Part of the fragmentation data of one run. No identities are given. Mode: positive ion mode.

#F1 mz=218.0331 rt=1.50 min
98.975 79
99.045 6
116.986 26
121.095 6
132.957 8
134.997 18
140.004 8
158.014 12
158.973 5
158.995 46
162.120 6
170.980 5
175.984 12
176.021 5
177.007 80
195.016 100
196.017 5
201.070 5
201.149 7
202.172 7
213.033 11
218.037 7

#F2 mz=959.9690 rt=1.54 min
173.077 8
176.039 7
187.945 7
247.929 13
299.917 6
421.093 13
498.853 8
587.711 7
636.629 9
699.783 7
765.828 8
789.962 7
825.951 7
826.547 8
882.354 11
884.637 6
902.659 8
922.022 12
923.003 6
947.889 11
957.984 37
959.967 100

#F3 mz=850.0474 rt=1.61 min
107.967 4
243.954 4
319.941 3
370.963 5
431.951 5
440.003 4
449.967 4
471.953 4
543.960 4
588.191 4
636.866 5
675.927 4
694.008 6
734.857 4
737.694 4
807.924 8
808.000 100
809.003 14
810.003 8
846.011 5
846.907 4
850.035 27

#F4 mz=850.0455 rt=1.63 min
228.921 6
244.926 5
247.931 8
248.916 8
319.925 7
328.001 5
388.992 9
429.945 5
460.991 5
543.955 5
563.962 11
583.967 5
655.984 5
675.985 20
694.991 6
698.310 5
707.393 6
789.963 5
807.875 5
808.001 100
809.004 34
850.043 50

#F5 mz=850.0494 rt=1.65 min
164.958 4
245.932 4
284.909 4
293.200 3
339.943 6
388.984 4
400.694 4
451.943 3
460.878 4
585.033 4
602.895 3
632.728 3
655.969 8
657.495 4
675.979 5
695.942 4
806.986 4
808.000 100
808.215 4
809.015 24
809.990 4
850.046 36

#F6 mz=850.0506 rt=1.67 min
132.987 3
175.993 4
195.995 4
245.937 8
300.932 4
319.925 3
357.939 3
411.943 7
431.941 3
431.973 3
435.049 3
441.982 3
563.960 6
634.919 3
675.984 17
677.969 3
743.426 4
807.767 4
807.934 4
808.004 100
809.006 17
850.044 23

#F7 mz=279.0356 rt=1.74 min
90.979 16
98.976 100
105.063 16
116.985 33
132.957 11
134.995 22
149.021 94
150.026 11
158.929 11
158.995 41
161.102 20
177.005 89
195.017 92
206.089 18
221.185 16
227.011 12
231.039 12
236.029 15
237.019 17
237.978 16
263.234 34
277.181 30

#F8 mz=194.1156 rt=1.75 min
93.069 9
98.976 23
107.069 11
117.069 8
121.094 8
128.001 9
130.958 10
131.085 10
134.962 13
135.045 21
150.967 13
152.947 9
153.055 11
153.970 14
156.950 10
158.998 14
159.085 9
174.970 16
176.152 10
177.005 38
192.137 13
194.116 100

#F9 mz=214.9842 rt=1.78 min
88.952 8
98.967 7
111.982 8
129.971 9
132.957 25
135.002 9
141.841 11
142.951 21
149.961 8
150.969 27
155.976 34
158.937 10
168.976 13
172.987 10
173.958 12
173.984 100
174.984 12
181.139 11
185.992 10
191.970 47
192.986 12
209.986 17

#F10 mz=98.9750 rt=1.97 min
98.948 3
98.975 100
99.043 5
99.078 1

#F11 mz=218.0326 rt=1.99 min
98.975 84
116.984 43
134.994 7
139.998 7
158.995 62
165.129 5
174.988 6
175.931 5
176.027 8
176.978 3
177.008 73
177.978 4
178.009 5
184.137 4
192.981 6
193.048 4
193.994 4
194.973 4
195.017 100
199.011 4
213.027 10
218.035 9

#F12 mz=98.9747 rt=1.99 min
98.059 2
98.975 100
99.045 2
99.080 2

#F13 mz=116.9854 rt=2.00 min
98.974 60
99.080 5
116.986 100

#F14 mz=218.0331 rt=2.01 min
95.050 5
98.974 67
107.068 5
113.018 4
113.058 6
116.969 7
116.985 42
144.878 6
153.006 9
155.969 4
157.973 7
158.993 32
174.973 5
177.007 77
177.162 5
187.094 5
191.055 6
193.036 5
194.985 6
195.015 100
200.024 7
218.032 7

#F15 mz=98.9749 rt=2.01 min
98.975 100

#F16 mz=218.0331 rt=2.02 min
98.976 55
109.101 4
116.985 38
123.083 5
132.957 5
134.997 12
153.006 7
155.109 4
157.101 5
157.979 7
158.996 40
159.042 4
160.008 7
173.087 5
174.978 4
177.007 98
191.976 6
193.034 4
193.918 4
195.018 100
201.144 4
218.033 9

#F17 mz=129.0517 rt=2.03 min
83.070 10
84.080 10
100.999 10
103.022 14
118.937 5
129.053 100

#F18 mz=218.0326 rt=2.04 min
98.976 64
116.986 20
132.954 5
134.995 17
140.003 9
141.091 4
158.015 7
158.951 5
158.997 38
165.069 4
165.130 5
171.960 4
173.033 3
174.991 5
176.807 5
177.007 72
191.994 5
192.950 4
195.016 100
198.987 6
201.150 6
213.028 5

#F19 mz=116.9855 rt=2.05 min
89.964 5
98.975 100
99.041 5
99.978 8
116.985 44

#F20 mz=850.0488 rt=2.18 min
176.986 4
187.969 4
210.962 4
230.919 5
245.934 5
254.971 5
257.959 7
269.095 4
317.937 4
360.931 4
411.942 6
543.980 7
581.964 7
590.884 5
592.745 4
656.974 6
658.724 5
675.998 15
693.070 5
808.002 100
809.009 13
850.052 31

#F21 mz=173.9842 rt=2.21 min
90.948 15
97.104 20
111.080 11
116.983 15
128.984 17
131.968 19
132.957 100
133.062 16
139.110 16
140.952 9
142.940 11
142.950 15
149.949 17
150.969 58
151.934 14
155.100 22
155.975 70
156.973 22
157.099 24
157.121 16
167.963 10
173.985 80

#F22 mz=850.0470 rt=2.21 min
135.002 5
227.958 5
451.967 11
504.957 5
523.970 6
563.973 5
636.973 5
642.744 7
666.887 5
675.973 18
676.984 15
693.984 9
695.990 5
696.040 5
741.719 5
783.982 5
808.001 100
809.000 17
810.021 7
835.079 7
835.890 5
850.051 43

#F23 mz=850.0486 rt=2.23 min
182.076 4
229.921 4
243.941 6
247.937 6
299.931 6
339.943 4
346.756 3
354.171 4
410.930 4
411.944 5
431.954 4
454.936 4
543.953 9
563.966 5
675.970 10
676.989 7
737.419 3
787.993 4
807.999 100
808.911 7
809.002 18
850.050 19

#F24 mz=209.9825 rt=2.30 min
104.079 13
121.102 13
145.099 11
147.068 20
149.132 8
158.974 16
166.989 12
168.928 8
169.001 20
169.990 15
177.111 13
192.139 100
193.116 24
193.134 34
207.093 13
209.980 10

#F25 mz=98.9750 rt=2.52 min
98.975 100
99.044 3
99.052 3

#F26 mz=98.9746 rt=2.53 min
81.067 2
98.975 100

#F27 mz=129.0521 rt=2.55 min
84.041 6
84.082 8
86.953 8
102.022 6
102.091 5
111.079 6
113.062 5
129.052 100

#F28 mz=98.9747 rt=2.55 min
98.058 3
98.975 100
99.044 2

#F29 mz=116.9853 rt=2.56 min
96.020 5
98.974 100
99.042 12
116.986 38

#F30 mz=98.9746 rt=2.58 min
90.945 2
98.975 100

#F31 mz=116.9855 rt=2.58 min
75.064 7
84.078 7
98.975 100
116.985 39

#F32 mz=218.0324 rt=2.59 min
85.062 3
98.974 61
116.986 34
134.996 13
141.047 2
153.000 3
158.010 7
158.997 29
160.000 4
173.981 5
174.989 5
176.025 5
176.937 3
177.006 52
177.043 3
177.976 3
180.915 2
193.978 2
194.949 3
195.017 100
202.035 2
213.027 2

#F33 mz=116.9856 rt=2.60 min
98.072 8
98.974 82
99.045 12
100.073 8
116.984 100

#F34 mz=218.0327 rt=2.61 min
98.975 59
116.985 16
133.000 3
133.957 3
134.998 9
140.010 6
148.031 5
149.963 4
155.971 4
157.971 5
158.995 24
166.074 3
173.986 9
176.021 4
177.007 81
183.122 3
183.134 4
195.017 100
196.021 6
200.990 8
201.116 4
218.032 11

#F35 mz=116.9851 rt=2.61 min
97.970 16
98.063 23
98.974 85
116.985 100

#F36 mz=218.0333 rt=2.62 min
95.048 4
98.974 51
99.978 5
116.985 16
123.080 6
134.995 18
140.004 8
155.105 4
155.969 7
158.015 6
158.974 6
158.998 23
167.971 6
176.934 5
177.007 100
179.010 4
183.100 5
183.138 4
189.015 4
194.939 4
195.017 87
201.113 7

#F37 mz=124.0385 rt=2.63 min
98.976 3
107.073 4
109.050 3
124.038 100

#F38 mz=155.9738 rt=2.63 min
97.065 20
109.107 22
112.987 32
116.983 21
124.974 21
132.958 100
139.068 14
139.111 56
142.987 17
150.968 33
155.972 79

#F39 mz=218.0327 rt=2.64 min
95.053 4
97.102 5
98.974 63
116.963 5
116.985 40
130.097 6
134.995 24
140.001 8
141.002 5
155.099 5
156.968 5
157.051 6
158.011 14
158.996 56
160.003 6
173.983 10
175.999 4
176.022 6
177.006 83
192.007 5
195.018 100
218.033 8

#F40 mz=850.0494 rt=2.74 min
134.996 4
175.031 5
245.935 4
431.937 6
451.956 6
462.020 4
481.002 6
544.899 6
563.953 5
607.841 6
646.433 5
675.972 13
676.970 5
678.084 4
759.226 5
763.443 4
807.998 100
808.213 4
809.013 25
809.178 5
809.998 9
850.050 31

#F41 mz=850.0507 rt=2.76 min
228.906 3
339.942 4
348.947 3
411.932 4
440.000 4
441.995 7
507.036 3
521.142 4
523.906 4
543.916 4
543.970 8
548.921 4
563.974 9
619.422 4
629.690 5
655.976 5
675.987 6
695.973 5
807.867 3
807.999 100
809.009 22
850.052 39

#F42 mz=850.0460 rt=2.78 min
151.010 4
201.039 4
221.951 4
271.133 4
319.932 7
348.994 5
434.944 3
441.980 4
451.970 3
484.074 4
543.936 4
543.971 4
563.966 12
582.996 5
675.981 11
693.886 4
694.983 4
735.832 4
807.911 7
808.001 100
808.994 7
850.040 34

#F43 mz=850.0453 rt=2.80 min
167.939 4
175.988 5
220.965 4
245.937 3
248.910 3
287.030 3
320.913 3
344.934 4
449.962 3
534.817 3
543.952 5
563.980 4
655.976 5
666.016 4
675.979 11
676.965 5
696.869 4
765.314 4
807.384 4
807.997 100
809.006 21
850.046 42

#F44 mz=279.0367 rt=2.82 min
98.974 81
116.987 30
128.987 14
131.949 12
132.948 14
134.994 19
141.072 12
149.020 66
155.025 13
158.999 44
165.090 12
167.915 12
177.007 83
178.010 17
195.017 100
219.018 21
221.115 18
237.020 22
239.033 12
242.119 11
277.088 23
277.207 20

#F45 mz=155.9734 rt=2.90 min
85.067 12
109.100 65
111.985 76
114.053 17
114.946 29
115.051 19
132.960 21
134.945 18
138.971 14
142.951 28
150.969 100
155.974 26

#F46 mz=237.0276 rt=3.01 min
84.963 34
89.060 21
100.980 31
105.072 22
109.099 23
116.984 32
123.040 20
132.953 18
135.114 20
141.136 30
142.956 22
159.013 33
161.132 19
177.010 78
177.089 24
193.177 18
194.946 22
195.019 100
199.002 19
201.153 20
214.984 19
219.099 22

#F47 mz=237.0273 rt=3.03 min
87.041 9
98.973 35
103.050 10
116.985 13
121.102 12
152.079 10
153.007 15
155.975 9
158.995 19
159.101 9
159.999 10
173.984 37
177.005 100
178.002 10
192.177 9
195.014 57
208.137 11
214.969 9
218.225 10
219.140 12
222.113 10
237.028 39

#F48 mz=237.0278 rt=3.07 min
81.069 24
83.051 19
95.090 27
98.981 28
116.982 24
120.078 18
122.103 17
133.103 18
148.124 20
151.101 15
155.980 24
158.998 100
177.005 94
177.053 20
184.096 19
194.010 17
195.017 60
197.000 24
201.164 17
216.029 19
218.942 19
235.084 16

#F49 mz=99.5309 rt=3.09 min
79.018 100
87.006 33
96.008 26
97.009 25

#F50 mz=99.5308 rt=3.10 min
77.998 27
87.013 42
88.022 34
96.007 100
96.110 19
97.030 41
97.992 50

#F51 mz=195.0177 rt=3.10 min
88.970 9
89.050 20
110.060 9
111.981 16
114.950 9
117.068 9
129.054 8
132.950 17
133.071 10
133.088 16
135.043 100
136.047 21
145.053 12
150.973 8
165.010 11
171.975 13
172.137 15
173.985 23
177.003 15
178.050 9
179.091 41
183.907 9

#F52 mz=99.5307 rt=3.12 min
78.000 65
79.018 74
80.017 94
87.004 100
87.069 94
91.020 100
97.009 94
98.008 88
98.020 91

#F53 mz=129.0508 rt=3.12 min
84.043 15
98.976 17
108.018 15
111.074 11
111.119 14
112.075 11
113.060 9
129.053 100

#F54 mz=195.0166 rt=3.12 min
98.062 23
98.974 20
99.042 19
117.090 28
132.957 27
133.086 32
135.026 21
135.045 74
136.044 20
136.078 32
141.013 38
148.974 24
150.967 43
155.974 30
162.054 27
171.960 16
171.990 36
172.991 22
173.982 100
176.997 47
178.118 27
179.092 23

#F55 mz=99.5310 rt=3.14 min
87.005 100
96.006 88
97.013 47
98.014 58

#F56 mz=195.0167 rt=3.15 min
105.052 9
120.081 9
127.999 10
129.051 9
131.965 13
132.958 16
135.044 100
136.086 19
142.951 11
150.968 10
151.098 28
155.983 11
158.015 12
158.994 19
159.064 23
167.040 12
171.989 27
173.982 42
177.112 10
179.092 25
179.127 8
195.017 24

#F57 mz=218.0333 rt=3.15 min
98.974 35
116.984 15
129.099 8
131.968 8
134.996 25
140.002 15
141.093 6
158.997 22
160.946 9
161.117 5
167.069 12
174.037 6
174.999 11
175.989 5
176.023 13
177.010 37
178.014 9
183.133 7
195.016 100
200.978 7
201.151 7
201.183 8

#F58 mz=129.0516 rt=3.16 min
83.085 12
114.045 12
114.968 9
118.023 13
127.013 20
129.051 100

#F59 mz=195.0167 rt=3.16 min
86.058 19
89.058 42
111.042 28
116.074 24
118.076 15
133.079 17
133.104 17
134.992 27
135.043 100
145.063 27
150.972 21
151.049 16
154.943 17
155.970 31
158.994 30
160.077 15
160.096 32
161.079 23
171.988 58
173.988 26
179.130 18
195.015 25

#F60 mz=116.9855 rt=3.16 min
98.975 100
100.076 23
116.983 55

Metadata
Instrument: maXis
Study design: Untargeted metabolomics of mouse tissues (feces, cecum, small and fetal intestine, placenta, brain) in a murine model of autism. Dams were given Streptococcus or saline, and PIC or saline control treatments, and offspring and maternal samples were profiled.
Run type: blank
Dataset: CalTech murine model autism study
MassIVE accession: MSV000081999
